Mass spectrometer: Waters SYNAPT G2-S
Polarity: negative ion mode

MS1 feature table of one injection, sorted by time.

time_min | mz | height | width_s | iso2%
9.08 | 437.144 | 1.2e4 | 7 | -
9.08 | 621.166 | 1.2e4 | 6 | -
9.08 | 427.116 | 6.8e3 | 5 | -
9.08 | 883.379 | 5.9e3 | 6 | -
9.08 | 741.351 | 5.7e3 | 4 | -
9.08 | 623.179 | 5.1e3 | 9 | -
9.08 | 237.150 | 4.8e3 | 16 | -
9.08 | 861.401 | 3.9e3 | 12 | -
9.08 | 598.236 | 3.6e3 | 8 | -
9.08 | 741.223 | 3.6e3 | 6 | -
9.10 | 487.199 | 1.4e4 | 10 | -
9.10 | 393.052 | 1.1e4 | 32 | -
9.10 | 279.197 | 7.9e3 | 5 | -
9.10 | 451.235 | 7.8e3 | 6 | -
9.10 | 402.197 | 5.3e3 | 6 | -
9.10 | 557.201 | 4.6e3 | 8 | -
9.10 | 251.165 | 3.6e3 | 20 | -
9.10 | 547.218 | 3.5e3 | 13 | -
9.11 | 351.218 | 2.5e4 | 7 | -
9.11 | 410.201 | 1.8e4 | 5 | -
9.11 | 397.164 | 1.2e4 | 10 | -
9.11 | 273.150 | 8.9e3 | 5 | -
9.11 | 659.076 | 5.0e3 | 18 | -
9.11 | 415.175 | 4.5e3 | 4 | -
9.11 | 387.135 | 4.5e3 | 9 | -
9.11 | 289.182 | 3.9e3 | 5 | -
9.14 | 465.213 | 2.9e4 | 6 | -
9.14 | 309.244 | 6.6e3 | 5 | -
9.14 | 373.224 | 6.5e3 | 5 | -
9.14 | 287.165 | 6.3e3 | 7 | -
9.14 | 447.165 | 5.8e3 | 7 | -
9.14 | 254.086 | 5.1e3 | 6 | -
9.14 | 427.235 | 5.1e3 | 12 | -
9.14 | 521.157 | 3.2e3 | 6 | -
9.16 | 361.186 | 1.4e4 | 6 | -
9.16 | 439.198 | 1.3e4 | 6 | -
9.16 | 317.213 | 1.2e4 | 9 | -
9.16 | 273.080 | 8.9e3 | 25 | -
9.16 | 443.228 | 7.5e3 | 6 | -
9.16 | 605.207 | 6.5e3 | 10 | -
9.16 | 333.150 | 5.2e3 | 11 | -
9.16 | 613.197 | 3.8e3 | 19 | -
9.16 | 301.166 | 3.5e3 | 5 | -
9.16 | 657.168 | 3.4e3 | 11 | -
9.18 | 549.234 | 2.9e4 | 5 | -
9.18 | 735.269 | 1.7e4 | 5 | -
9.18 | 733.255 | 1.7e4 | 4 | -
9.18 | 601.200 | 1.3e4 | 5 | -
9.18 | 453.214 | 1.2e4 | 5 | -
9.18 | 541.206 | 7.8e3 | 4 | -
9.18 | 561.234 | 7.8e3 | 14 | -
9.18 | 341.174 | 7.1e3 | 5 | -
9.18 | 579.223 | 6.9e3 | 4 | -
9.18 | 540.210 | 6.8e3 | 4 | -
9.18 | 582.176 | 6.5e3 | 5 | -
9.18 | 515.229 | 4.3e3 | 8 | -
9.18 | 245.118 | 4.3e3 | 4 | -
9.18 | 467.266 | 4.0e3 | 15 | -
9.18 | 181.159 | 3.8e3 | 4 | -
9.18 | 321.119 | 3.8e3 | 55 | -
9.19 | 293.212 | 1.6e4 | 5 | -
9.19 | 463.234 | 9.4e3 | 5 | -
9.19 | 460.239 | 6.7e3 | 9 | -
9.19 | 445.168 | 4.4e3 | 5 | -
9.19 | 657.279 | 3.3e3 | 5 | -
9.19 | 357.149 | 3.3e3 | 12 | -
9.21 | 315.161 | 1.0e4 | 9 | -
9.21 | 414.031 | 9.3e3 | 25 | -
9.21 | 317.140 | 6.2e3 | 5 | -
9.21 | 263.129 | 6.1e3 | 7 | -
9.21 | 583.200 | 4.9e3 | 9 | -
9.21 | 308.187 | 3.9e3 | 4 | -
9.21 | 247.134 | 3.9e3 | 5 | -
9.21 | 349.166 | 3.7e3 | 4 | -
9.21 | 449.126 | 3.3e3 | 5 | -
9.23 | 575.086 | 2.7e4 | 41 | -
9.23 | 483.042 | 2.5e4 | 18 | -
9.23 | 441.214 | 2.4e4 | 7 | -
9.23 | 457.150 | 8.7e3 | 5 | -
9.23 | 360.187 | 8.6e3 | 17 | -
9.23 | 326.049 | 5.3e3 | 4 | -
9.23 | 643.186 | 5.2e3 | 4 | -
9.23 | 455.229 | 4.2e3 | 11 | -
9.23 | 837.376 | 3.6e3 | 4 | -
9.23 | 365.164 | 3.3e3 | 4 | -
9.23 | 313.145 | 3.3e3 | 4 | -
9.23 | 423.167 | 3.2e3 | 6 | -
9.24 | 288.091 | 1.9e4 | 10 | -
9.24 | 461.220 | 1.4e4 | 5 | -
9.24 | 332.155 | 6.0e3 | 6 | -
9.24 | 553.267 | 4.6e3 | 4 | -
9.24 | 744.195 | 3.7e3 | 31 | -
9.24 | 561.107 | 3.3e3 | 24 | -
9.24 | 513.272 | 3.3e3 | 7 | -
9.26 | 301.146 | 2.5e4 | 7 | -
9.26 | 243.033 | 1.5e4 | 19 | -
9.26 | 499.161 | 1.4e4 | 4 | -
9.26 | 527.252 | 1.0e4 | 5 | -
9.26 | 270.171 | 7.4e3 | 6 | -
9.26 | 405.156 | 6.3e3 | 6 | -
